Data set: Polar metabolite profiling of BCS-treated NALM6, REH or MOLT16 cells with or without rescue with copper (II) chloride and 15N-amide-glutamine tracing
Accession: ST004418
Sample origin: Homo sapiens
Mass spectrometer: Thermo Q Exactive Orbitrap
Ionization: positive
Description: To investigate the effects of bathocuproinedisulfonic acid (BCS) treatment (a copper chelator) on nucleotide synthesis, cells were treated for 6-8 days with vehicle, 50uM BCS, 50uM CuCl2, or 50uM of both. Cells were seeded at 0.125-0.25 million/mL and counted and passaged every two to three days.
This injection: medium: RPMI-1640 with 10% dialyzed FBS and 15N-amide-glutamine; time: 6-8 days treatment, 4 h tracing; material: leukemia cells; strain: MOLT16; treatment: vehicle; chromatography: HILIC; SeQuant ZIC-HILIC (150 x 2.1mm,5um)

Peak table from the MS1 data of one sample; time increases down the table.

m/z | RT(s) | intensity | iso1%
269.037 | 684 | 3.8e5 | -
391.043 | 684 | 3.3e5 | -
181.025 | 684 | 2.3e5 | -
330.043 | 684 | 9.8e4 | -
446.104 | 684 | 7.6e4 | -
292.113 | 684 | 7.4e4 | -
365.070 | 686 | 4.0e5 | -
375.113 | 686 | 1.9e5 | -
247.092 | 686 | 1.2e5 | -
504.111 | 686 | 1.1e5 | -
395.997 | 686 | 9.3e4 | -
241.082 | 686 | 7.6e4 | -
461.358 | 686 | 6.8e4 | -
461.015 | 686 | 6.6e4 | -
284.097 | 686 | 6.4e4 | -
277.102 | 687 | 4.4e5 | -
360.112 | 687 | 3.2e5 | -
307.065 | 687 | 2.4e5 | -
151.097 | 687 | 8.6e4 | -
172.108 | 687 | 8.2e4 | -
289.054 | 687 | 8.0e4 | -
375.052 | 687 | 7.8e4 | -
297.038 | 687 | 7.2e4 | -
157.061 | 687 | 7.0e4 | -
268.966 | 687 | 7.0e4 | -
477.099 | 688 | 1.5e5 | -
262.056 | 688 | 1.4e5 | -
506.126 | 688 | 1.2e5 | -
243.049 | 688 | 9.3e4 | -
412.961 | 688 | 8.3e4 | -
408.005 | 688 | 8.1e4 | -
312.018 | 688 | 7.9e4 | -
342.080 | 688 | 7.6e4 | -
88.039 | 688 | 7.0e4 | -
502.080 | 688 | 6.4e4 | -
350.154 | 690 | 3.3e5 | -
495.110 | 690 | 2.8e5 | 21
343.052 | 690 | 2.8e5 | -
470.114 | 690 | 2.4e5 | -
202.035 | 690 | 2.1e5 | -
381.041 | 690 | 1.0e5 | -
475.068 | 690 | 8.0e4 | -
518.076 | 690 | 6.4e4 | -
462.992 | 691 | 1.3e5 | -
194.066 | 691 | 6.9e4 | -
363.150 | 691 | 6.9e4 | -
290.145 | 691 | 6.8e4 | -
484.276 | 693 | 1.5e5 | -
271.053 | 693 | 1.4e5 | -
469.000 | 693 | 8.9e4 | -
187.001 | 693 | 8.4e4 | -
301.052 | 693 | 8.3e4 | -
266.134 | 693 | 7.0e4 | -
189.051 | 694 | 7.3e5 | 7
207.061 | 694 | 5.4e5 | -
252.992 | 694 | 4.5e5 | -
446.034 | 694 | 1.3e5 | -
143.040 | 694 | 1.1e5 | -
512.047 | 694 | 8.8e4 | -
163.072 | 694 | 8.0e4 | -
90.091 | 694 | 6.5e4 | -
373.086 | 694 | 6.1e4 | -
181.009 | 696 | 5.7e5 | -
451.119 | 696 | 5.7e5 | 16
183.040 | 696 | 1.7e5 | -
196.983 | 696 | 8.6e4 | -
337.134 | 696 | 8.3e4 | -
388.086 | 696 | 8.0e4 | -
457.303 | 696 | 6.8e4 | -
290.097 | 696 | 6.8e4 | -
128.071 | 696 | 6.5e4 | -
251.027 | 697 | 2.9e5 | -
330.028 | 697 | 2.7e5 | -
334.984 | 697 | 1.8e5 | -
482.997 | 697 | 1.5e5 | -
513.120 | 697 | 1.5e5 | -
645.129 | 697 | 1.2e5 | -
407.091 | 697 | 8.6e4 | -
468.016 | 697 | 8.0e4 | -
234.077 | 697 | 6.7e4 | -
481.130 | 697 | 6.1e4 | -
329.045 | 699 | 2.3e5 | -
576.130 | 699 | 1.5e5 | -
425.083 | 699 | 1.5e5 | -
449.122 | 699 | 7.8e4 | -
468.098 | 699 | 7.7e4 | -
246.001 | 700 | 6.0e5 | -
333.042 | 700 | 9.8e4 | -
287.048 | 700 | 9.2e4 | -
507.091 | 700 | 8.5e4 | -
113.023 | 700 | 6.5e4 | -
437.104 | 702 | 1.5e5 | -
343.084 | 702 | 8.1e4 | -
469.129 | 703 | 2.1e5 | -
275.050 | 703 | 1.9e5 | -
474.084 | 703 | 1.8e5 | -
209.049 | 703 | 1.7e5 | -
434.091 | 703 | 1.3e5 | -
267.118 | 703 | 1.1e5 | -
345.055 | 703 | 1.0e5 | -
